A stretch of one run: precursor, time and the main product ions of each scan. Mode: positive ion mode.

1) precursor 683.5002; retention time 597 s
mz 57.0707 abund 4
mz 59.0612 abund 26
mz 73.0475 abund 53
mz 91.0581 abund 52
mz 136.0170 abund 4
mz 149.0452 abund 19
mz 167.0557 abund 20
mz 194.0466 abund 4
mz 221.0850 abund 8
mz 225.0238 abund 4
mz 225.0418 abund 26
mz 239.0949 abund 17
mz 285.0090 abund 15
mz 299.0640 abund 16
mz 335.2570 abund 6
mz 341.0150 abund 4
mz 355.0692 abund 19
mz 359.0294 abund 58
mz 361.3768 abund 4
mz 390.3096 abund 4
mz 429.0903 abund 58
mz 434.8083 abund 4
mz 647.5231 abund 96
mz 648.5317 abund 34
mz 683.4985 abund 100

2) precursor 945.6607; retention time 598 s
mz 67.0549 abund 1
mz 71.0737 abund 2
mz 81.0705 abund 2
mz 86.0971 abund 17
mz 88.1128 abund 1
mz 93.0704 abund 2
mz 104.1075 abund 1
mz 125.0002 abund 12
mz 184.0736 abund 100
mz 185.0771 abund 3
mz 945.6612 abund 7

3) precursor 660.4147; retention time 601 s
mz 59.0612 abund 100
mz 74.0973 abund 3
mz 81.0707 abund 3
mz 95.0860 abund 4
mz 157.8728 abund 3
mz 184.0730 abund 4
mz 350.2293 abund 3
mz 369.3519 abund 5
mz 465.7913 abund 3
mz 505.9030 abund 3
mz 523.5598 abund 3
mz 561.1919 abund 4
mz 588.4572 abund 18
mz 589.4644 abund 4
mz 613.3062 abund 3
mz 624.4305 abund 4
mz 660.4146 abund 60

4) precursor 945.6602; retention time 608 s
mz 71.0737 abund 2
mz 86.0971 abund 18
mz 98.9848 abund 1
mz 104.1078 abund 1
mz 125.0001 abund 12
mz 184.0735 abund 100
mz 185.0775 abund 3
mz 945.6592 abund 9

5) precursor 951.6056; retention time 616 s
mz 71.0736 abund 2
mz 86.0971 abund 18
mz 98.9849 abund 2
mz 104.1077 abund 2
mz 125.0001 abund 11
mz 184.0736 abund 100
mz 185.0771 abund 5

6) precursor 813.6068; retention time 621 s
mz 60.0816 abund 4
mz 71.0738 abund 1
mz 86.0971 abund 18
mz 87.1003 abund 2
mz 104.1077 abund 2
mz 125.0001 abund 10
mz 184.0735 abund 100
mz 185.0771 abund 14
mz 186.0781 abund 2
mz 795.5941 abund 2

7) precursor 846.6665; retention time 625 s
mz 59.0611 abund 2
mz 60.0816 abund 3
mz 71.0736 abund 1
mz 86.0971 abund 18
mz 104.1071 abund 1
mz 125.0001 abund 9
mz 184.0735 abund 100
mz 185.0772 abund 4
mz 788.6171 abund 19
mz 789.6193 abund 5

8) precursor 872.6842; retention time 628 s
mz 67.0549 abund 1
mz 81.0705 abund 2
mz 86.0971 abund 15
mz 88.1128 abund 4
mz 95.0859 abund 1
mz 104.1075 abund 2
mz 125.0002 abund 9
mz 184.0736 abund 100
mz 185.0774 abund 3
mz 367.3357 abund 1
mz 399.3620 abund 1
mz 814.6320 abund 18
mz 815.6358 abund 7

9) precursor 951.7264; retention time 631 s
mz 67.0542 abund 3
mz 69.0698 abund 1
mz 71.0729 abund 2
mz 71.0855 abund 1
mz 79.0541 abund 2
mz 81.0706 abund 4
mz 83.0854 abund 2
mz 86.0971 abund 16
mz 87.1005 abund 2
mz 91.0540 abund 1
mz 93.0705 abund 2
mz 95.0862 abund 3
mz 98.9848 abund 2
mz 104.1068 abund 1
mz 107.0863 abund 1
mz 109.1016 abund 1
mz 119.0852 abund 1
mz 121.1007 abund 1
mz 125.0002 abund 12
mz 135.1165 abund 1
mz 184.0735 abund 100
mz 185.0772 abund 6
mz 186.0782 abund 1
mz 319.2278 abund 1
mz 581.3926 abund 1
mz 639.4934 abund 2
mz 863.6370 abund 11
mz 864.6404 abund 4
mz 933.7142 abund 3
mz 934.7287 abund 2

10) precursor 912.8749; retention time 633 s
mz 71.0863 abund 3
mz 85.1017 abund 2
mz 86.0971 abund 3
mz 95.0862 abund 1
mz 104.1079 abund 2
mz 125.0003 abund 1
mz 184.0735 abund 11
mz 270.3157 abund 1
mz 522.5979 abund 100
mz 523.6013 abund 22

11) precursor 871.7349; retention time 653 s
mz 86.0971 abund 14
mz 88.1128 abund 1
mz 104.1075 abund 1
mz 125.0002 abund 8
mz 184.0736 abund 100
mz 185.0772 abund 3
mz 813.6844 abund 10
mz 814.6877 abund 4

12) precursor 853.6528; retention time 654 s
mz 60.0817 abund 3
mz 71.0738 abund 1
mz 86.0972 abund 19
mz 104.1075 abund 2
mz 125.0002 abund 10
mz 184.0736 abund 100
mz 185.0772 abund 3
mz 853.6595 abund 5

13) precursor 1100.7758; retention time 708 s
mz 79.0530 abund 9
mz 81.0740 abund 12
mz 83.0843 abund 12
mz 83.0898 abund 5
mz 88.1106 abund 6
mz 91.0528 abund 10
mz 93.0683 abund 12
mz 95.0840 abund 33
mz 95.0908 abund 9
mz 97.0996 abund 11
mz 105.0681 abund 9
mz 107.0837 abund 11
mz 109.0993 abund 24
mz 109.1076 abund 5
mz 119.0834 abund 10
mz 121.0990 abund 12
mz 123.1147 abund 11
mz 133.0988 abund 12
mz 135.1146 abund 8
mz 137.1302 abund 4
mz 147.1142 abund 9
mz 149.1299 abund 6
mz 161.1298 abund 7
mz 163.1454 abund 7
mz 175.1452 abund 5
mz 245.2263 abund 10
mz 263.2369 abund 13
mz 295.2625 abund 5
mz 635.4817 abund 8
mz 667.5075 abund 19
mz 671.4551 abund 8
mz 703.4833 abund 33
mz 704.4871 abund 9
mz 735.5096 abund 100
mz 736.5129 abund 26
mz 1100.7825 abund 29

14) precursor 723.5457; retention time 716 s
mz 59.0612 abund 100
mz 60.0582 abund 1
mz 60.0646 abund 4
mz 81.0707 abund 3
mz 95.0863 abund 4
mz 109.1020 abund 3
mz 121.1019 abund 2
mz 135.1177 abund 2
mz 147.1172 abund 3
mz 148.1208 abund 2
mz 161.1328 abund 3
mz 319.2245 abund 31
mz 320.2277 abund 4
mz 369.3519 abund 6
mz 370.3548 abund 8
mz 371.3568 abund 5
mz 687.5677 abund 14
mz 688.5737 abund 5
mz 723.5458 abund 35

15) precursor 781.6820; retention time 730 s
mz 59.0613 abund 100
mz 60.0648 abund 2
mz 67.0550 abund 1
mz 69.0708 abund 2
mz 74.0973 abund 1
mz 81.0706 abund 4
mz 83.0863 abund 2
mz 88.1128 abund 3
mz 93.0706 abund 2
mz 95.0861 abund 5
mz 97.1021 abund 1
mz 105.0707 abund 2
mz 109.1018 abund 4
mz 119.0863 abund 2
mz 121.1018 abund 1
mz 131.0862 abund 2
mz 133.1020 abund 2
mz 135.1172 abund 2
mz 145.1019 abund 2
mz 147.1175 abund 3
mz 159.1171 abund 5
mz 161.1334 abund 3
mz 173.1336 abund 3
mz 184.0746 abund 2
mz 367.3364 abund 15
mz 368.3409 abund 4
mz 369.3514 abund 4
mz 399.3620 abund 18
mz 400.3681 abund 1
mz 403.3127 abund 2
mz 765.5430 abund 1

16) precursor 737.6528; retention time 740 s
mz 59.0613 abund 100
mz 60.0646 abund 1
mz 67.0550 abund 1
mz 74.0973 abund 4
mz 81.0706 abund 3
mz 83.0864 abund 1
mz 93.0706 abund 1
mz 95.0860 abund 3
mz 97.1020 abund 1
mz 105.0704 abund 2
mz 107.0861 abund 1
mz 109.1019 abund 2
mz 119.0859 abund 1
mz 121.1014 abund 1
mz 123.1173 abund 1
mz 133.1015 abund 1
mz 135.1169 abund 1
mz 147.1172 abund 2
mz 159.1172 abund 3
mz 161.1326 abund 3
mz 173.1324 abund 1
mz 333.2399 abund 5
mz 367.3361 abund 4
mz 368.3398 abund 1
mz 369.3513 abund 4
mz 370.3549 abund 4
mz 371.3585 abund 3
mz 399.3627 abund 17
mz 400.3658 abund 7
mz 701.5847 abund 11
mz 702.5880 abund 5

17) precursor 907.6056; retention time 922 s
mz 67.0548 abund 56
mz 69.0706 abund 55
mz 71.0865 abund 57
mz 74.0970 abund 73
mz 81.0705 abund 94
mz 88.1127 abund 66
mz 90.9768 abund 57
mz 91.9298 abund 91
mz 95.0862 abund 100
mz 102.1290 abund 68
mz 107.0862 abund 59
mz 109.1015 abund 51
mz 123.1176 abund 54
mz 127.9385 abund 47
mz 256.1288 abund 43
mz 605.5411 abund 54

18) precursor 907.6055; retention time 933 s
mz 67.0549 abund 95
mz 69.0710 abund 60
mz 71.0863 abund 65
mz 74.0973 abund 87
mz 79.0549 abund 66
mz 80.9486 abund 69
mz 81.0707 abund 100
mz 83.0861 abund 50
mz 95.0861 abund 87
mz 102.1283 abund 69
mz 121.1015 abund 52
mz 122.9826 abund 54
mz 211.9702 abund 53
mz 526.3339 abund 52

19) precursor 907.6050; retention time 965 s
mz 63.9409 abund 41
mz 71.0863 abund 42
mz 81.0704 abund 100
mz 83.0859 abund 40
mz 88.1129 abund 82
mz 95.0862 abund 91
mz 121.9848 abund 45
mz 310.1503 abund 44
mz 363.8343 abund 50
mz 456.8531 abund 46
mz 845.1714 abund 51

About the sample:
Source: Homo sapiens
Material: plasma
Extract: chloroform/methanol (2:1)
Dataset: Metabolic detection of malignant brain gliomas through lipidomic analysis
